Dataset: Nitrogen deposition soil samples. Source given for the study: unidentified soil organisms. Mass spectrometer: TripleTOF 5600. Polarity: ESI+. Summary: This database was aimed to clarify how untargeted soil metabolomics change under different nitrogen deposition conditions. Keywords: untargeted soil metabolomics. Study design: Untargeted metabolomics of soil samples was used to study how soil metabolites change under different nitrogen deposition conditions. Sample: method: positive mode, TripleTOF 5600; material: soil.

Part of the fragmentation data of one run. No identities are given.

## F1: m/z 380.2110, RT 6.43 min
100.1132/22|102.1308/88|109.9921/91|167.0659/28|222.1043/145|246.1134/102|314.1867/115|316.1932/999|332.1921/395|334.2123/317|380.2093/380

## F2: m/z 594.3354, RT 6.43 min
107.0486/154|121.0992/205|161.0920/142|173.1337/147|208.1232/161|266.9859/183|278.2518/186|281.0466/187|316.2250/298|349.1833/279|355.0699/421|413.1282/227|577.3340/403|594.3411/999

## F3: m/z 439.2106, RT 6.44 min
133.0660/121|171.0801/317|174.0685/100|177.0536/133|189.0915/931|191.1055/315|207.0892/185|207.1019/605|221.1188/438|365.1414/536|370.1368/110|383.1471/999|421.2032/166|439.2153/925

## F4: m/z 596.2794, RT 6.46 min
147.0781/49|163.0699/153|318.2395/999|596.2769/488

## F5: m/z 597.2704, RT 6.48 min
55.0565/100|83.0500/999|101.0597/193|209.0804/245|227.0919/889|245.1030/679|309.1349/147|327.1440/892|328.1463/90|453.1778/89|471.1869/150|489.1986/385|507.2051/100|571.2387/94

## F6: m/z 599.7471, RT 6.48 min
55.0564/144|83.0500/999|97.0282/146|101.0600/161|227.0899/585|281.0716/129|327.1425/474|349.1247/151|399.1079/127|411.1315/158|425.1122/188|426.1092/109|499.1643/112|499.6621/428

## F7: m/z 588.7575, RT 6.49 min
55.0548/163|83.0494/999|101.0580/282|109.0258/86|127.0393/101|209.0795/477|227.0897/949|245.1022/622|309.1260/145|327.1378/360|327.1517/298|471.1738/178|489.2025/244|571.2615/198

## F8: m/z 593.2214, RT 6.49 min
81.0342/98|83.0485/844|101.0619/986|227.0894/821|336.0902/999|362.2706/830

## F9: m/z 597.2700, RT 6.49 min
55.0564/102|83.0501/999|101.0606/173|127.0394/96|209.0791/186|227.0918/893|245.1022/626|309.1327/144|327.1451/859|453.1756/93|471.1851/130|489.1982/411|490.1973/91|507.2075/133

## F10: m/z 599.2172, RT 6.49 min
83.0498/423|97.0276/93|101.0607/80|227.0922/206|235.0299/90|281.0675/120|309.1353/91|327.1450/155|336.0891/77|365.0897/71|399.1129/269|425.1125/304|499.1646/351|599.2156/999

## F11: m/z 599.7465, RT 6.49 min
55.0565/154|83.0499/999|101.0602/124|227.0907/590|281.0729/188|309.1288/133|327.1444/457|336.0942/138|343.0690/161|409.1411/126|411.1330/160|425.1143/284|499.1594/119|499.6650/394

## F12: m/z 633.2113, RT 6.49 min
83.0492/155|145.0254/117|177.0564/933|227.0871/110|293.0848/125|337.2305/89|338.2650/999|349.1276/227|393.1207/337|399.1075/73|599.7153/595|600.2031/179|600.2266/89|610.2040/540

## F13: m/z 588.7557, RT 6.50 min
55.0563/164|69.0334/61|83.0502/999|97.0278/90|101.0586/232|109.0292/62|209.0812/111|227.0921/910|245.0977/332|294.2504/62|327.1456/644|471.1902/118|489.2036/60|489.2189/120

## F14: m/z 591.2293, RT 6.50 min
83.0497/658|101.0596/125|219.0498/133|227.0946/208|237.0917/139|265.0899/124|267.0619/113|309.1285/110|313.0805/117|321.0750/93|327.1433/238|381.1537/101|409.1345/999|591.2240/721

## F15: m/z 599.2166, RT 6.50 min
83.0505/344|97.0295/70|139.0056/82|227.0924/179|235.0279/84|327.1444/101|336.0978/95|365.0905/68|399.1131/192|411.1259/72|425.1152/294|499.1701/232|499.6715/102|599.2180/999

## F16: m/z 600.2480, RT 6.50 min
83.0502/999|97.0290/132|227.0933/501|309.1314/228|327.1419/382|343.0736/131|399.1090/126|411.1280/246|425.1146/226|425.1341/122|499.6642/114|500.1688/316|529.1779/136|600.2562/154

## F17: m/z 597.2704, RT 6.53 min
55.0564/95|83.0499/999|97.0284/72|101.0594/177|209.0802/216|227.0913/784|228.0935/74|245.1008/629|309.1316/111|327.1441/826|471.1869/127|489.1940/407|507.2052/87|571.2310/94

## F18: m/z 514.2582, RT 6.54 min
123.0438/68|128.1065/69|137.0624/125|145.0639/74|147.0788/213|149.0609/140|151.0723/224|159.0775/134|161.0941/126|189.0938/105|221.1171/91|283.1309/999|468.3157/99|471.2485/232

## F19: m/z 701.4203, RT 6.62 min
131.0858/84|181.1020/99|223.1473/28|294.2425/63|296.2618/63|312.2549/130|384.3290/307|384.3453/90|588.2941/89|665.5917/999|683.4507/289|683.6006/96|701.4226/781

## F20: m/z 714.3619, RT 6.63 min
107.0480/17|145.0660/39|163.0720/239|189.0888/22|402.2746/130|679.4547/127|697.3276/129|714.3687/999

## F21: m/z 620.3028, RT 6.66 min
207.0646/48|209.0784/999|280.2670/166|293.1415/566|318.2362/118|320.2438/178|320.2564/59|320.2691/178|603.2897/81

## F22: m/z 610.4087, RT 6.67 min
107.0452/56|221.0872/41|245.2247/327|263.2359/413|266.9930/341|280.2661/999|281.0484/137|281.2742/183|298.2664/157|317.2457/32|355.0761/548|360.1846/138|400.9855/36|509.3152/41

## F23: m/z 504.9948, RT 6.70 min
244.0188/13|250.0271/117|334.2189/15|406.3300/83|424.3137/118|432.9592/17|455.9829/70|470.3300/36|488.3501/54|488.9521/27|504.9960/999

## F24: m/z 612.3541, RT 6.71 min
107.0493/359|117.0891/301|121.0637/326|133.0639/559|163.0737/953|223.1283/416|279.2263/437|280.2607/729|283.0534/352|317.2281/403|319.2447/622|357.0774/461|571.3075/999|612.3500/517

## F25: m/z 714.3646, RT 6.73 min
75.0448/118|107.0507/59|119.0513/186|133.0640/157|145.0639/68|147.0851/110|149.0949/55|163.0758/748|177.0978/242|189.0938/250|619.2854/508|641.1894/172|679.2892/177|714.3541/999

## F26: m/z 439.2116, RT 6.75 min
91.0541/37|121.0612/36|149.0589/123|173.0923/86|189.0870/54|191.1088/999|205.0847/66|219.1006/58|237.1091/105|299.0899/125|311.0858/46|334.2154/48|367.1662/63|421.2146/54

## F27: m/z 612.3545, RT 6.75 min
107.0487/518|133.0643/413|147.0816/448|163.0768/594|177.0880/383|223.1318/447|279.2307/461|280.2625/999|315.1881/338|316.2322/509|317.2252/382|318.2401/490|319.2475/471|343.1570/578

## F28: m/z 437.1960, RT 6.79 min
149.0578/283|171.0805/438|189.0901/899|191.1062/606|207.1035/138|213.0987/164|219.1011/354|235.0930/258|237.1123/258|285.0735/433|353.1394/691|381.1407/280|419.2002/164|437.1922/999

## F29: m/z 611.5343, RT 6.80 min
95.0885/97|109.1040/93|175.1501/83|193.1632/58|245.2281/179|263.2372/212|280.2604/999|281.2711/175|296.2518/180|297.2536/180|316.2261/535|316.2480/111|318.2406/945|356.0712/117

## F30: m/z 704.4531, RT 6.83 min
121.0789/22|245.2245/194|263.2487/48|280.2643/58|313.0674/35|318.2401/999|320.2507/36|320.2671/53|351.1175/56|353.1457/37|407.2169/40|425.1982/531|630.3707/75

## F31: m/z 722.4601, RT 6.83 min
245.2267/74|263.2324/324|280.2623/999|296.2618/162|298.2777/61|301.0638/82|313.0733/746|369.1351/371|369.1637/102|425.1828/458|425.2019/542|425.2248/109|427.2205/49|722.4568/95

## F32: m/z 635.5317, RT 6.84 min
95.0908/120|163.1502/90|217.1198/130|245.2311/138|263.2316/143|280.2631/999|320.2344/63|320.2557/284|320.2835/63|321.2549/316|322.2773/95|338.2224/162|338.2468/65|338.2704/808

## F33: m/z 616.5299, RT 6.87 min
318.2392/999|319.2423/910|320.2554/355|321.2591/129

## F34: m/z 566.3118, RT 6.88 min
107.0481/277|121.0650/249|133.0650/154|147.0853/325|163.0749/999|177.0898/219|245.2197/242|251.1033/310|263.2372/468|280.2645/982|281.1776/138|323.0670/148|517.1838/187|548.3391/193

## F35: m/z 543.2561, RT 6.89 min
105.0720/335|146.0698/191|147.0462/164|151.0381/527|161.0578/802|172.0516/178|179.0714/513|215.0705/430|279.1219/999|307.0857/237|320.2567/162|339.1204/519|387.2447/178|394.7155/179

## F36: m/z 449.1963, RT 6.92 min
119.0504/45|119.0874/45|131.0866/47|136.1114/48|149.0585/352|205.1189/118|245.0802/999|318.2473/220|449.1908/521

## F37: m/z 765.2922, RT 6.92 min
296.2521/69|296.2679/35|318.2461/143|319.2434/36|470.2473/391|641.2476/203|733.2299/163|747.3162/219|765.2927/999

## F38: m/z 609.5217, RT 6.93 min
81.0728/44|95.0859/48|109.1018/69|137.1309/39|251.2401/39|261.2319/100|278.2511/41|279.2318/574|280.2352/109|281.0571/76|296.2568/999|297.2500/57|297.2639/177|355.0752/62

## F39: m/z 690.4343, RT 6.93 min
89.0575/52|221.0833/82|279.2344/69|296.2472/47|316.2774/73|318.2376/999|395.1674/561|395.1895/724

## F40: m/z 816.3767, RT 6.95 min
105.0690/31|131.0487/34|133.0670/103|145.0669/18|155.0770/56|163.0738/38|201.0921/64|321.1426/214|325.1444/54|469.2061/340|756.2858/82|816.3867/999

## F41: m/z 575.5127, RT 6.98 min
127.1099/113|149.0228/481|150.0281/134|169.1175/89|205.0865/385|245.2260/86|263.2380/133|279.1594/274|279.2326/335|280.1584/349|280.2382/213|280.2635/214|296.2581/999|297.2605/313

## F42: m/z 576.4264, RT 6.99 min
133.1024/27|135.1171/29|149.0235/267|161.1302/24|163.1493/23|179.1770/23|205.0871/115|245.2248/128|263.2368/269|279.1567/161|280.2636/999|296.2599/53|297.2620/77|318.2440/40

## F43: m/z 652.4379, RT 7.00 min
175.1448/214|207.1773/544|245.1889/169|279.2326/316|279.2438/248|296.2625/999|297.2662/210|407.3275/272|409.3053/328|435.3352/619|437.3279/282|437.3482/339|453.3360/575|616.4887/201

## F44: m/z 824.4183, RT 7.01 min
137.0599/57|253.0873/505|280.2641/85|285.1139/999|323.1277/78|334.2218/71|359.1339/115|451.1509/185|483.1760/516|529.3383/67|585.2470/538|603.2648/125|687.3110/494|705.3270/128

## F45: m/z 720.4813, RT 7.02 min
191.1054/193|221.1160/76|263.2377/132|280.2661/149|297.2752/53|337.1150/56|367.1510/258|368.1545/78|369.1646/83|421.1909/58|423.2082/999|424.2125/201|425.1886/74|425.2105/84

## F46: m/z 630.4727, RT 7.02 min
107.0492/95|121.0998/92|137.0611/142|149.0610/306|165.0599/117|173.0958/180|191.1088/377|280.2587/102|290.2672/195|318.2122/81|318.2396/999|333.2111/97|335.1364/167|335.2155/250

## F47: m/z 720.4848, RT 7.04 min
191.1060/385|221.1171/222|279.1576/149|280.2657/367|296.2550/385|297.2692/224|311.0915/106|367.1463/409|367.1599/229|368.1603/210|423.2177/999|424.2242/185|425.2049/102|425.2274/154

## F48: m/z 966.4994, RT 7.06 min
137.0577/22|149.0231/60|199.0758/43|221.2178/73|291.0981/210|323.1259/463|367.1523/94|423.2045/25|425.1960/999|544.2794/230|966.4897/172

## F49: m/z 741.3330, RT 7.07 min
69.0363/46|133.1021/28|155.0660/123|173.0785/32|259.1086/40|318.2385/943|318.2978/22|319.2428/999|319.3078/44

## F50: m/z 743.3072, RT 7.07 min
69.0354/270|155.0721/251|281.0868/188|318.2386/160|319.2435/120|320.2516/999|367.1226/86|385.1363/44|453.1688/48|557.2001/424|643.2629/228|729.2729/182

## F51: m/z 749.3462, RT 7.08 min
69.0353/629|155.0696/999|241.1049/334|259.1187/225|327.1377/435|345.1497/260|363.1552/134|413.1728/224|431.2020/146|517.2108/204|585.2560/170|603.2605/135|717.2563/161|749.3422/273

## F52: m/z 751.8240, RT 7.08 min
69.0356/999|155.0704/622|330.1529/253|330.1760/354|383.1224/272|423.2060/229|471.1667/241|539.2087/581|555.1840/459|625.2532/696|696.2174/257|711.3098/297|729.2996/225|751.8213/607

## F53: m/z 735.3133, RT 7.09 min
141.1250/44|278.2463/97|279.2347/222|296.2543/999|296.2718/199|353.1303/47|420.2987/68|423.2103/51|543.1596/77|611.2086/92|611.2294/215|679.2092/604|703.2366/66|718.3329/178

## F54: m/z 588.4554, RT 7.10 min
103.0549/30|279.2240/50|280.2670/25|291.1738/51|291.1943/76|318.2379/999|318.2673/26|320.2502/304|588.4623/144

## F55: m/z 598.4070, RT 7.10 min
264.2409/36|281.2693/106|282.2729/34|283.2753/37|301.1376/47|318.2332/40|319.2499/154|320.2573/999|381.2184/27|399.2133/44|557.3138/24

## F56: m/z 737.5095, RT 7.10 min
133.0992/30|179.1790/29|191.1032/29|221.1129/32|245.2185/40|263.2350/80|263.2446/31|280.2625/999|320.2553/34|367.1585/37|423.2181/236|663.2260/132|681.2238/310|681.2563/28

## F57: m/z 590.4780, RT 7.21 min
71.0864/41|93.0726/47|95.0870/56|201.1075/47|261.2107/80|277.2112/218|278.2449/109|279.2280/531|295.2317/451|296.2572/999|318.2303/88|320.2508/147|373.1905/127|573.2821/274

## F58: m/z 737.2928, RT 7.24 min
311.0552/55|313.0739/87|327.0937/66|329.1070/65|339.0791/61|339.1219/152|343.1170/88|365.1011/151|367.1182/91|613.1695/150|625.1737/298|663.2254/60|681.2334/999|737.2920/152

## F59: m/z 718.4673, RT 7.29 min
203.1035/57|205.1266/133|318.2361/395|318.2507/72|383.1544/379|401.3515/65|439.2092/999|440.2141/102|495.1397/72|662.4055/62|665.5940/188|665.6276/63|701.6276/64|718.4655/228

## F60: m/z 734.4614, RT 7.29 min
95.0888/27|127.1097/31|169.1197/26|205.1217/51|243.2093/31|261.2204/82|279.2355/218|296.2570/999|297.2533/28|318.2422/21|371.1422/38|383.1434/128|384.3017/31|439.2095/293
